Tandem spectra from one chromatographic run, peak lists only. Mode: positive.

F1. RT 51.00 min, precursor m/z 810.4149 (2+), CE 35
strong (>30%): 679.962 736.416
medium (5-30%): 666.008 722.370 787.816 793.211 801.681 1065.340 1164.443 1165.502 1221.575
weak (<5%): 723.012 727.592 788.592 994.470 1222.612

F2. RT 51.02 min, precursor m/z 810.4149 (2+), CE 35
strong (>30%): 679.903 736.494
medium (5-30%): 665.955 722.394 787.994 793.476 801.651 994.348 1065.423 1164.407 1165.503 1221.563
weak (<5%): 723.000

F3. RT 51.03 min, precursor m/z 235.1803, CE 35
strong (>30%): 85.999
medium (5-30%): 87.066

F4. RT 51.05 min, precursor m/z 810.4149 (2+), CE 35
strong (>30%): 679.935 736.450
medium (5-30%): 666.082 722.320 787.807 792.825 994.400 1065.423 1164.480 1165.603 1221.527
weak (<5%): 722.940 727.984 788.470 793.430 801.379 801.979 1222.576

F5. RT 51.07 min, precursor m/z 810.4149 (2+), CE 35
strong (>30%): 679.827 736.441
medium (5-30%): 665.974 680.450 722.483 787.803 793.125 801.742 1065.484 1164.501 1165.556 1221.614
weak (<5%): 727.664 788.414 994.464

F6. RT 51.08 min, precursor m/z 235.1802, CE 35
strong (>30%): 86.000
medium (5-30%): 87.030

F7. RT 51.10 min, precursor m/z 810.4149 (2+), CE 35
strong (>30%): 679.944 736.464
medium (5-30%): 665.976 722.561 787.796 793.032 801.735 994.392 1065.431 1164.395 1165.581 1221.438
weak (<5%): 308.158 727.710 788.417 1222.640

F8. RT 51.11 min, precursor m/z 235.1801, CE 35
strong (>30%): 86.007
medium (5-30%): 87.022

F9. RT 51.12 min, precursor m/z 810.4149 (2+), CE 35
strong (>30%): 679.906 736.476
medium (5-30%): 665.936 722.517 787.949 793.376 1065.353 1164.494 1165.463 1221.468
weak (<5%): 308.265 728.132 994.385 1222.559

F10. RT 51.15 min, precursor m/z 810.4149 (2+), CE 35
strong (>30%): 679.747 736.426
medium (5-30%): 665.987 680.372 722.477 787.815 793.127 801.626 994.445 1065.414 1164.418 1165.556 1221.568
weak (<5%): 727.890 1222.610

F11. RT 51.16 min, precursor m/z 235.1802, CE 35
strong (>30%): 86.044
weak (<5%): 87.129

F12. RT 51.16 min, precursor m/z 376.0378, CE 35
strong (>30%): 307.914
medium (5-30%): 308.981

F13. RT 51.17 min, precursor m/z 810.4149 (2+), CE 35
strong (>30%): 679.986 736.432
medium (5-30%): 665.998 722.557 788.024 793.283 801.773 994.417 1065.447 1164.511 1165.528 1221.523
weak (<5%): 728.148

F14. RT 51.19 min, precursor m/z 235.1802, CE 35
strong (>30%): 86.019
medium (5-30%): 87.064

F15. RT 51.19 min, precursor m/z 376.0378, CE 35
strong (>30%): 307.962

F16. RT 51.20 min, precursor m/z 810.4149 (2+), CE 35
strong (>30%): 679.953 736.348
medium (5-30%): 665.976 722.524 727.664 736.958 788.010 793.117 801.688 994.344 1065.512 1164.445 1165.550 1221.513
weak (<5%): 308.218 1066.409 1222.479

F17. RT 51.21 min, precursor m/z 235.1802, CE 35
strong (>30%): 86.033
medium (5-30%): 87.027

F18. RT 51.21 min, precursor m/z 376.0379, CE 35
strong (>30%): 307.947
weak (<5%): 308.971

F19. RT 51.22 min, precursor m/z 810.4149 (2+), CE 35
strong (>30%): 679.932 736.427
medium (5-30%): 665.951 722.583 727.555 787.811 793.495 994.371 1065.411 1164.409 1165.495 1221.488
weak (<5%): 788.473 801.418 1222.596

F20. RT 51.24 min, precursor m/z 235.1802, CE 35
strong (>30%): 86.016
medium (5-30%): 87.109

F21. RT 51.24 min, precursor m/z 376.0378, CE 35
strong (>30%): 307.936
medium (5-30%): 308.902

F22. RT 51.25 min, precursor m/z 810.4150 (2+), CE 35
strong (>30%): 679.939 736.433
medium (5-30%): 665.936 722.612 787.923 793.100 801.800 1065.451 1164.431 1165.594 1221.466
weak (<5%): 727.659 994.372 1222.620

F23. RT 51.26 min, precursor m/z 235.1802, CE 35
strong (>30%): 86.021
medium (5-30%): 87.091

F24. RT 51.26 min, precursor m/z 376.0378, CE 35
strong (>30%): 307.969
medium (5-30%): 308.960

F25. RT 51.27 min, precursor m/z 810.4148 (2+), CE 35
strong (>30%): 679.770 736.482
medium (5-30%): 665.966 680.409 722.426 787.959 793.406 801.696 1065.433 1164.468 1165.478 1221.506
weak (<5%): 727.787 792.724 994.387

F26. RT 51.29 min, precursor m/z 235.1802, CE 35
strong (>30%): 86.041
medium (5-30%): 87.028

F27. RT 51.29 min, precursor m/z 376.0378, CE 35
strong (>30%): 307.942
medium (5-30%): 308.910

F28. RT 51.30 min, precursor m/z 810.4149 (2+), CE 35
strong (>30%): 679.928 736.439
medium (5-30%): 665.806 722.541 787.815 793.492 801.729 994.427 1065.443 1164.483 1165.488 1221.501
weak (<5%): 666.414 727.648 792.820 1222.467

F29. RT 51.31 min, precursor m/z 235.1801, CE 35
strong (>30%): 85.986
medium (5-30%): 87.033

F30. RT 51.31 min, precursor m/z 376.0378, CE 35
strong (>30%): 307.907
medium (5-30%): 308.981

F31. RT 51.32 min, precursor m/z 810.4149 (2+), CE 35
strong (>30%): 680.036 736.428
medium (5-30%): 666.018 722.489 787.992 792.881 801.631 994.354 1065.370 1164.512 1165.592 1221.507
weak (<5%): 727.749 793.509 1222.674

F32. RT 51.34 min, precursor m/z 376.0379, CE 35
strong (>30%): 307.928
medium (5-30%): 308.990

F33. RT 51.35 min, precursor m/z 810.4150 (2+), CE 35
strong (>30%): 679.937 736.450
medium (5-30%): 665.978 722.508 787.990 793.151 801.670 1065.435 1164.458 1165.502 1221.488
weak (<5%): 727.650 994.304 1222.508

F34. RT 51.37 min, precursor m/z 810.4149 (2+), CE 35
strong (>30%): 679.964 736.445
medium (5-30%): 665.986 722.530 787.758 793.187 801.685 1065.414 1164.496 1165.498 1221.547
weak (<5%): 727.616 788.426 994.323 1222.597

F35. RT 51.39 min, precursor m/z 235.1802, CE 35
strong (>30%): 86.040
medium (5-30%): 87.058

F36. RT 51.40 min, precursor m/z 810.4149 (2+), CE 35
strong (>30%): 679.967 736.433
medium (5-30%): 666.029 722.514 727.601 787.999 793.524 801.777 1065.430 1164.532 1165.532 1221.496
weak (<5%): 792.848 994.437 1066.549 1222.619

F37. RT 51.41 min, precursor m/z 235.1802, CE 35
strong (>30%): 85.976
medium (5-30%): 87.106

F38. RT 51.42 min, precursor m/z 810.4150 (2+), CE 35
strong (>30%): 679.940 736.449
medium (5-30%): 665.902 722.565 788.001 801.707 994.443 1065.510 1164.464 1165.600 1221.503
weak (<5%): 666.552 727.570 793.316 1066.421

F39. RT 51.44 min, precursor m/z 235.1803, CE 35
strong (>30%): 86.026
medium (5-30%): 87.090

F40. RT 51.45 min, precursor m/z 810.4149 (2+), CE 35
strong (>30%): 679.933 736.471
medium (5-30%): 665.821 722.476 727.642 787.954 793.221 801.616 1065.464 1164.453 1165.496 1221.566
weak (<5%): 666.443 994.323

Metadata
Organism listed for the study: Cucurbita maxima
MS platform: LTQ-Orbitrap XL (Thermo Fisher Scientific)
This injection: isolate: KDRI2022_SE67_CM0001; organism: Cucurbita maxima; treatment: boiled
Dataset: LC-MS analysis of boiled squash
Accession: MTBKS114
